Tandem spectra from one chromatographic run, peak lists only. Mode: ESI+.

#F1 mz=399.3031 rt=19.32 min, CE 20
strong (>30%): 399.3047 46.0651
medium (5-30%): 46.0439 161.1337 338.3404 61.0405 297.2790
weak (<5%): 263.9158

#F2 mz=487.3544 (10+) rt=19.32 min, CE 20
strong (>30%): 487.3557 424.3917 46.0649 442.4053
medium (5-30%): 425.3945 443.4093 71.0835 158.1347 266.2812 176.1441 138.1259 195.1904 57.0675 177.1469

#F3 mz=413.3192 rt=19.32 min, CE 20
strong (>30%): 413.3206
medium (5-30%): 57.0686 142.9388 61.0394 286.0328 122.0672
weak (<5%): 281.2213 320.3664 369.9271

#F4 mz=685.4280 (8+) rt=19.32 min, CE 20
strong (>30%): 685.4299 317.2049 687.5556
medium (5-30%): 687.4410 318.2082 688.5640 493.2853 121.1002
weak (<5%): 163.1438 233.2260 690.7120 1155.9266 688.5965 689.1144

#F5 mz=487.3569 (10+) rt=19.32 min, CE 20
strong (>30%): 487.3572 424.3926 46.0646
medium (5-30%): 442.4036 443.4051 159.1365 176.1465 75.0275 73.0463 425.3936 60.0430 158.1337 265.0763 266.2807

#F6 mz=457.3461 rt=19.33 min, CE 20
strong (>30%): 457.3438
medium (5-30%): 57.0699 124.9955 81.0705 441.3217 45.0322 403.1972
weak (<5%): 52.9373 117.9388 130.1467 346.4018 377.8286 435.1620

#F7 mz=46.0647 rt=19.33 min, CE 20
strong (>30%): 45.1431

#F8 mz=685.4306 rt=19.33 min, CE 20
strong (>30%): 685.4282 317.2046
medium (5-30%): 318.2152
weak (<5%): 147.1143 173.1309 683.3962 319.1859 83.0495 677.6401 405.2168 104.9991 319.2090 683.5395 135.1170

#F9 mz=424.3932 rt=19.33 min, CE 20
strong (>30%): 424.3919
medium (5-30%): 43.0545 71.0848 226.2127 380.3037 153.0494 210.0889 266.2824 46.9948
weak (<5%): 46.0666 142.1599 380.0621 393.7011

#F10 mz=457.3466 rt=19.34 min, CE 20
strong (>30%): 457.3460
medium (5-30%): 57.0697 443.0625
weak (<5%): 73.0877 107.9557 141.1684 307.7107 335.0181 397.2393 422.4884

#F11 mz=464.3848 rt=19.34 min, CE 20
strong (>30%): 464.3853
weak (<5%): 265.0146 60.0793 215.0887 45.0324 40.9604 74.0949 369.3080 377.1903 293.1690 404.3188

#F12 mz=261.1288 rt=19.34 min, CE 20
strong (>30%): 261.1293 43.0547 218.1814 157.2962
medium (5-30%): 55.3344 101.2248 123.2267 198.4313

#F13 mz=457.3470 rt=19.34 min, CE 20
strong (>30%): 457.3450
medium (5-30%): 411.2769 422.0596 121.0761
weak (<5%): 169.1152 170.8077 177.8758 345.3962 381.7676 445.7171

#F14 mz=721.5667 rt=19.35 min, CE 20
strong (>30%): 721.5634 663.4435 353.2267 719.5435 495.2617 351.2118 664.4519 40.9609 205.1919 59.0602
medium (5-30%): 439.1978 73.0838 61.0825 109.1022

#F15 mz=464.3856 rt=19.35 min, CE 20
strong (>30%): 464.3847
weak (<5%): 60.0807 127.0327 283.1697 418.3223

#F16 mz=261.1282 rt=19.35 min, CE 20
strong (>30%): 261.1286 136.0759
medium (5-30%): 67.2190 90.3744 101.9678 125.5018 177.5406

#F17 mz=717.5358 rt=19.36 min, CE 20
strong (>30%): 717.5388
medium (5-30%): 349.1938 351.2155 349.2337 56.0569 347.1801 593.4586 352.2174 648.5563 565.4113 369.3528 371.3523 715.6101 348.1803

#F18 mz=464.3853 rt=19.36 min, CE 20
strong (>30%): 464.3850
weak (<5%): 60.0441 68.0219 377.2027 338.1575 418.3189 149.0227 323.1778 97.0231 462.3233 189.1267 337.1617 449.3779 291.1526

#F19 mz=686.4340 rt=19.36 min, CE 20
strong (>30%): 686.4307 317.2060
medium (5-30%): 319.2221 318.2134 442.2095
weak (<5%): 669.5290 672.5105 684.5192 616.4940 684.6396 274.8047 669.6212

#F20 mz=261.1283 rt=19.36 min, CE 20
strong (>30%): 261.1284
medium (5-30%): 198.1124 259.1271
weak (<5%): 200.2087

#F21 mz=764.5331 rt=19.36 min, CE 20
strong (>30%): 60.0439 184.0718
medium (5-30%): 43.0548 102.0914 60.0586 116.0538 762.5593 253.0650 459.2375 762.3896 395.3123 101.0685 369.3492 481.2084

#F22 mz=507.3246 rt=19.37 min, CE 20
strong (>30%): 507.3281
medium (5-30%): 226.2510 282.2787
weak (<5%): 60.0502 124.8547 467.3427

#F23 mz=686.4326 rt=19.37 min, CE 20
strong (>30%): 686.4326 317.2065
medium (5-30%): 318.2086 255.2328 660.1934 177.1635 205.0835 320.1867 385.2885 650.9443 319.2222 109.0999 550.9996 654.1689

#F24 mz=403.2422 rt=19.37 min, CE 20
strong (>30%): 403.2398
medium (5-30%): 46.0652 237.0524 362.9085 296.2505
weak (<5%): 99.9857 121.9911 324.1867 338.8783

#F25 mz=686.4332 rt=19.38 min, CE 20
strong (>30%): 686.4327 317.2051
medium (5-30%): 119.0838 301.2098 318.2126 319.2183 93.0675 616.4927 187.1461 684.4329 149.1299 107.0838
weak (<5%): 327.2616 349.2210

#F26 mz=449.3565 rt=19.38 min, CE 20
strong (>30%): 449.3557
medium (5-30%): 149.0245 267.7417 381.3101 90.9764
weak (<5%): 58.9675 129.0177 84.1114 129.8492 131.9856 172.1373 383.0708 435.6540

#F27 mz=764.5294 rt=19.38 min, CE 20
strong (>30%): 60.0437 102.0887
medium (5-30%): 281.1349 759.5592 184.0754 258.0883 363.1872 518.3447 322.1382 277.2130 551.3282 651.4349 690.5279 180.1806

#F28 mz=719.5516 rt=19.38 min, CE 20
strong (>30%): 719.5524 351.2081 717.5360 349.1971 40.9615 353.2222
medium (5-30%): 60.0784 717.5756 309.2035 717.4871 175.0617 495.2615 60.0430 282.2797

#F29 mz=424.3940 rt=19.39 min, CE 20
strong (>30%): 424.3924 41.0398
medium (5-30%): 43.0538 57.0711 40.9654 124.1098 42.9993 158.1333 55.0532 344.1178
weak (<5%): 218.1654 254.2170 271.9371

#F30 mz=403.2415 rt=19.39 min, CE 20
strong (>30%): 403.2410
medium (5-30%): 91.0538 59.0764 310.3052
weak (<5%): 203.9934 134.8978 353.1626

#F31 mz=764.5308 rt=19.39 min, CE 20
strong (>30%): 60.0440
medium (5-30%): 102.0912 184.0726 42.0345 331.1881
weak (<5%): 61.0433 43.0173 441.2296 650.4327 764.5414 394.2279 102.1250 609.3309 762.5791

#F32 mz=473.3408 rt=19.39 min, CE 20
strong (>30%): 473.3409 57.0692 46.0624
medium (5-30%): 222.9642 116.0500 199.1494 305.8444 171.1304 175.8024 203.2536 207.1780

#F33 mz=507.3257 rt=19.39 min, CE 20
strong (>30%): 507.3260
medium (5-30%): 171.1368 144.0364 125.0495 421.2135 327.1987
weak (<5%): 59.9236 120.1028 294.9645 479.1591

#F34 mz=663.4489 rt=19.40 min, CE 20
strong (>30%): 663.4563 369.3488 495.2663 439.1957 297.2760 169.0989 607.3811
medium (5-30%): 609.3959 144.9885 133.0970 383.1328 370.3488 608.3914 644.6213

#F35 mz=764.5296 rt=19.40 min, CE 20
strong (>30%): 60.0438
medium (5-30%): 45.0324 42.0369 663.4459 706.4960 395.2346 751.5616 184.0732 124.9991 440.2069
weak (<5%): 102.0902 146.9807 572.4628 427.3159

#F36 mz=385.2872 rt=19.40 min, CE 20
strong (>30%): 201.2357 55.0539 303.3040 215.0909 322.3132 385.2899
medium (5-30%): 233.7995 377.2422

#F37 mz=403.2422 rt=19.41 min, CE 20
strong (>30%): 403.2417
medium (5-30%): 71.0878 150.8238 46.0652 88.0760 320.1246
weak (<5%): 164.0037 231.9862 243.1338 379.7619

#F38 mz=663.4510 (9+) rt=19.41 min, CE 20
strong (>30%): 663.4546
medium (5-30%): 607.3826 370.3519 440.2019 369.3413 147.1160 621.3049 383.1407 81.0691 149.1304 57.0687 439.1955 666.4915 295.2243

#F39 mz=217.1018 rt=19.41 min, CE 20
strong (>30%): 80.8923 126.9852 178.1442 199.1892

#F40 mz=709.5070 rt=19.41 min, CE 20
strong (>30%): 663.4506 46.0645 495.2632 496.2658 439.1992
medium (5-30%): 709.5032 664.4510 74.0942 607.3825 707.4821 369.3484 277.2146 513.7078 187.1460

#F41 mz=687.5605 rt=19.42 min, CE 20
strong (>30%): 685.4280 685.5459 317.2054 687.5576
medium (5-30%): 319.2214 318.2083 369.3468
weak (<5%): 321.1651 384.3152 433.3305 211.1309 645.4196 187.1439 569.3784

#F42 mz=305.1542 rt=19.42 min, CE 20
strong (>30%): 305.1548 91.0529 212.2371
medium (5-30%): 58.0635
weak (<5%): 247.1499

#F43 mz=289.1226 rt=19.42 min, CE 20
strong (>30%): 289.1226 248.2066
medium (5-30%): 265.0474 55.0530 138.9994

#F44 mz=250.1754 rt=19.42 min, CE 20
strong (>30%): 41.0381 250.1783
medium (5-30%): 58.8119 210.2570

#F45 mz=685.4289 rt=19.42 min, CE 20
strong (>30%): 685.4285
medium (5-30%): 317.2046 318.2076
weak (<5%): 319.2224 208.1426 105.0700 109.1003 667.4658 141.0523 198.3846 319.1740 320.2208 201.1236 569.3007

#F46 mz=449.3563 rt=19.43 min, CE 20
strong (>30%): 449.3566
medium (5-30%): 377.1896 337.2333 381.2914 323.1298
weak (<5%): 104.0110 134.1795 174.1102 292.9811 341.1273 353.0976 418.4534

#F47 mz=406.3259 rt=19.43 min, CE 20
strong (>30%): 406.3256
medium (5-30%): 360.3154 45.0334 221.1004 41.0056 196.1138 361.3261 89.0569
weak (<5%): 40.0164 74.0760 125.1429 193.8485 247.0955 314.3438

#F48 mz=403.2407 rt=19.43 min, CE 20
strong (>30%): 403.2422
medium (5-30%): 57.0698 198.9321 132.0998 291.1066 157.8628 192.1497 232.0485 233.2927 289.0398 358.0054 396.9324

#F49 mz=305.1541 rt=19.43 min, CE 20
strong (>30%): 305.1545 58.0643 212.2341 213.2375 123.0437 65.0375
medium (5-30%): 63.0214 67.0156 72.3305 85.4209

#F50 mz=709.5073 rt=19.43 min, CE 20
strong (>30%): 495.2605 663.4471 46.0654 439.1985
medium (5-30%): 709.5057 607.3854 664.4560 551.3250 369.3470 552.3295 496.2678 370.3567 440.2063 707.4812

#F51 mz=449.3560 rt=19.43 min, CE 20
strong (>30%): 449.3564
medium (5-30%): 381.2939 195.0104 221.1333
weak (<5%): 194.0101 355.6599 388.1448 441.3545

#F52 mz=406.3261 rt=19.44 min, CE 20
strong (>30%): 406.3263 360.3161 46.0366 46.0645
medium (5-30%): 180.0077 230.8983 361.3205 210.8546 273.0164 362.9875 391.2475

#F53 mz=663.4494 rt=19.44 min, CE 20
strong (>30%): 369.3456 663.4548 439.1998 607.3852 383.1367 495.2603 551.3219
medium (5-30%): 370.3517 114.0659 289.1198 440.2040 175.1466 247.2344 543.3739

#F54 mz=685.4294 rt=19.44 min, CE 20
strong (>30%): 685.4290
medium (5-30%): 317.2061
weak (<5%): 319.2174 109.1026 318.2097 210.1137 615.4927 221.1567 284.2865 203.1778 442.2139 315.3000 355.0729 567.4785

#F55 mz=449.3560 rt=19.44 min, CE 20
strong (>30%): 449.3556
medium (5-30%): 45.0331 381.2927 337.2347
weak (<5%): 178.0571 49.9236 132.1301 256.0648 354.9844 417.1555 424.7917

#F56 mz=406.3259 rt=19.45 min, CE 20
strong (>30%): 360.3182
medium (5-30%): 45.0325 362.3277 40.9615 401.2243 334.2152 171.0390
weak (<5%): 171.8240 143.0007 171.1777 371.7249 392.2803

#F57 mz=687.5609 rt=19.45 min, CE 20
strong (>30%): 685.4301 685.5456 317.2046
medium (5-30%): 687.5582 318.2086 685.5749 124.1183 196.8156
weak (<5%): 57.0690 107.0838 672.1725 319.2225 138.1351 685.4739

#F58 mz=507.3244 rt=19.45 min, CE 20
strong (>30%): 507.3243
medium (5-30%): 163.1113 116.0514 463.3896 343.0782 60.0441 71.0837 319.1942 137.0565 273.2521 287.1402
weak (<5%): 156.9439 325.8813 368.9604

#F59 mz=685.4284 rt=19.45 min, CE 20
strong (>30%): 685.4301
medium (5-30%): 317.2065 318.2087
weak (<5%): 79.0526 616.4947 201.1619 133.0981 319.1856 47.0695 551.5047 132.0886 641.5077 371.3501 629.0101

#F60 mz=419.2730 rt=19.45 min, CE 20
strong (>30%): 419.2740
medium (5-30%): 43.0175
weak (<5%): 172.1124 376.3181 134.9894 144.8656

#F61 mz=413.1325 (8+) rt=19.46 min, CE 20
strong (>30%): 142.9387 43.0528 133.0968 272.1934
medium (5-30%): 61.0398 41.0380 57.0689 245.1867 415.2825 339.1018 121.0657 269.1298 396.3622 150.1103

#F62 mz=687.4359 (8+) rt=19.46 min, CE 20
strong (>30%): 685.4291 685.5451
medium (5-30%): 317.2051 687.4374 318.2107
weak (<5%): 369.3527 301.2086 321.2226 685.9359 147.1194 161.1319 320.2222 370.3502 111.0423

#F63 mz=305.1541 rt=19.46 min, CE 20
strong (>30%): 305.1531 58.0651 91.0533
medium (5-30%): 212.2426 223.9581 213.2398
weak (<5%): 62.0370 64.8891 74.5665

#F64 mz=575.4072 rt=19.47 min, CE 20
strong (>30%): 575.4069
medium (5-30%): 43.0539 205.0837 68.9922
weak (<5%): 467.0353 422.1250 293.0753 315.2556 486.7858

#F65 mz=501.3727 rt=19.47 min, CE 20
strong (>30%): 501.3712
medium (5-30%): 60.0796 41.0377 235.1469 59.0591 367.1641 315.1801
weak (<5%): 154.1038 195.0232 361.8699 449.8346

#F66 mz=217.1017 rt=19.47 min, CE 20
strong (>30%): 41.0387
medium (5-30%): 46.4032 62.8219 88.4366 148.5473 174.5875 193.3477

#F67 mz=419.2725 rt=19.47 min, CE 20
strong (>30%): 419.2731
weak (<5%): 112.1107 40.9596 162.0533 153.1256 255.1777 376.3152 303.1516 159.1130 52.9991 45.9546 145.8434

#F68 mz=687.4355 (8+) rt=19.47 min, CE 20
strong (>30%): 685.4287
medium (5-30%): 687.4346 685.5472 317.2047
weak (<5%): 318.2083 121.1005 175.1446 746.9584 832.2183 147.1140

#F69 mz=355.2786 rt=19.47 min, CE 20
strong (>30%): 355.2785
medium (5-30%): 58.0801 47.0680 58.0636 173.0747 123.1153
weak (<5%): 143.1041 271.9993 327.1166 334.3970 349.6976

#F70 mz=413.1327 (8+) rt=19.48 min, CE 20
strong (>30%): 142.9370 59.9927 61.0409 271.1522
medium (5-30%): 333.2769 415.2348 416.2234 44.4939 50.5586 70.9735 71.0954 72.7294 76.2122 81.3793

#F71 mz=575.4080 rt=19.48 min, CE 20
strong (>30%): 575.4071
medium (5-30%): 145.0981 464.3918 195.1239 367.3355 205.0818 237.2367 234.1310 136.0485 285.2691
weak (<5%): 283.2621 303.1430 424.3873 296.3161

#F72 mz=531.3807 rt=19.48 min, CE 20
strong (>30%): 531.3809
medium (5-30%): 142.9367 307.1823 265.2063 486.3415 412.2496 529.3778
weak (<5%): 409.1575 56.9739 71.0967 281.1001 309.8069 333.8942

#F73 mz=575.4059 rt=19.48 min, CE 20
strong (>30%): 575.4034
medium (5-30%): 46.0642 367.3347 531.4117 445.2894 67.0540 149.1323 573.3997 518.2166
weak (<5%): 573.4255 45.9631 75.9490 221.2031 274.2774

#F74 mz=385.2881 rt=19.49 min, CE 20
strong (>30%): 385.2864 40.9625
medium (5-30%): 260.1561 297.7839 365.9896

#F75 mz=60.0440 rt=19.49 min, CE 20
strong (>30%): 43.6487

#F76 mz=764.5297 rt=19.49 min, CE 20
strong (>30%): 60.0437
medium (5-30%): 102.0915 60.0640 59.0594 61.0467
weak (<5%): 331.2088 552.3317 101.0702 721.4655 764.5270 43.0168 46.0642 57.0698 102.1029

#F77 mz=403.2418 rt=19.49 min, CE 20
strong (>30%): 403.2410
medium (5-30%): 46.0654 60.0427 322.1298
weak (<5%): 65.0792 91.9275 132.8248 287.9026 368.2120

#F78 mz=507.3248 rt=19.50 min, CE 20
strong (>30%): 507.3238
medium (5-30%): 46.0643 335.1221 493.4623 505.3058
weak (<5%): 46.0996 46.7797 78.1661 116.9815 144.3458 166.8987 324.2263 331.2629 347.9422

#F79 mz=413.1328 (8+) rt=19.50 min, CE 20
strong (>30%): 142.9376 45.0333 72.0805 56.0499 164.1063 135.0966 71.0837 415.1414 197.1274
medium (5-30%): 415.0404 417.3093 415.4125 82.7118 116.5128

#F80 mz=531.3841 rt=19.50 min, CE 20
strong (>30%): 531.3792
medium (5-30%): 46.0635 96.0877 529.4111
weak (<5%): 47.9974 198.8300

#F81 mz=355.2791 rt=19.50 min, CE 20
strong (>30%): 355.2797
medium (5-30%): 47.0616 76.0740 58.0647 58.0718 60.0795 45.0324
weak (<5%): 111.8491 207.8119 249.7511 267.2096

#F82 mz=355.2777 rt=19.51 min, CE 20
strong (>30%): 355.2794
medium (5-30%): 44.0443 59.0592 139.0294 310.3218
weak (<5%): 204.0229 268.7946

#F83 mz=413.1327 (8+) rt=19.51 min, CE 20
strong (>30%): 142.9365 301.1385 415.0359 143.2975
medium (5-30%): 413.1335 271.1500 199.1452 284.2003 415.7122 40.0741 383.4062 503.8801 47.9969 62.9640

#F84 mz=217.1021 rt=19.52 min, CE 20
strong (>30%): 217.1033 44.9343 168.0989 190.8447

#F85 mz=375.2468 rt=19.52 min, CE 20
strong (>30%): 375.2465
weak (<5%): 62.9793 318.7761 242.2144 331.1757 99.9982 233.1655

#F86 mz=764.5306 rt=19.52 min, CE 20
strong (>30%): 60.0437 102.0915
medium (5-30%): 43.0188 764.5291 45.0323 61.0480 664.4394 336.2219 184.0647 663.4383 754.5255 377.2851 239.2361 593.3541

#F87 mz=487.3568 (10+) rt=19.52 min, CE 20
strong (>30%): 442.4014 487.3554 424.3927 158.1345 425.3977 46.0650 443.4068
medium (5-30%): 43.0639 75.0244 47.0746 176.1435 159.1388 198.2216 43.0536

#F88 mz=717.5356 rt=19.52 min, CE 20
strong (>30%): 717.5356 224.9545 349.2271 40.9634 349.1940
medium (5-30%): 715.5209 369.3438 613.4725 352.2129 231.0779 515.4293 351.2128 587.4363 347.1841

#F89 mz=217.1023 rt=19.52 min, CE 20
strong (>30%): 72.0792 57.0688
medium (5-30%): 57.5221 65.3025 84.7685 101.0651 117.4341 135.4113

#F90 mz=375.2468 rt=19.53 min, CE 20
strong (>30%): 375.2464
weak (<5%): 297.2335 329.2087 177.0048 222.1344 261.9940

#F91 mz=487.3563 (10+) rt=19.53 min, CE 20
strong (>30%): 424.3927 487.3560 442.4039 46.0655 158.1331 425.3966
medium (5-30%): 443.4079 176.1445 43.0591 159.1310 43.0536 424.4386 265.1780 71.0861

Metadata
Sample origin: Homo sapiens
Acquired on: Bruker TIMS tof MS
Run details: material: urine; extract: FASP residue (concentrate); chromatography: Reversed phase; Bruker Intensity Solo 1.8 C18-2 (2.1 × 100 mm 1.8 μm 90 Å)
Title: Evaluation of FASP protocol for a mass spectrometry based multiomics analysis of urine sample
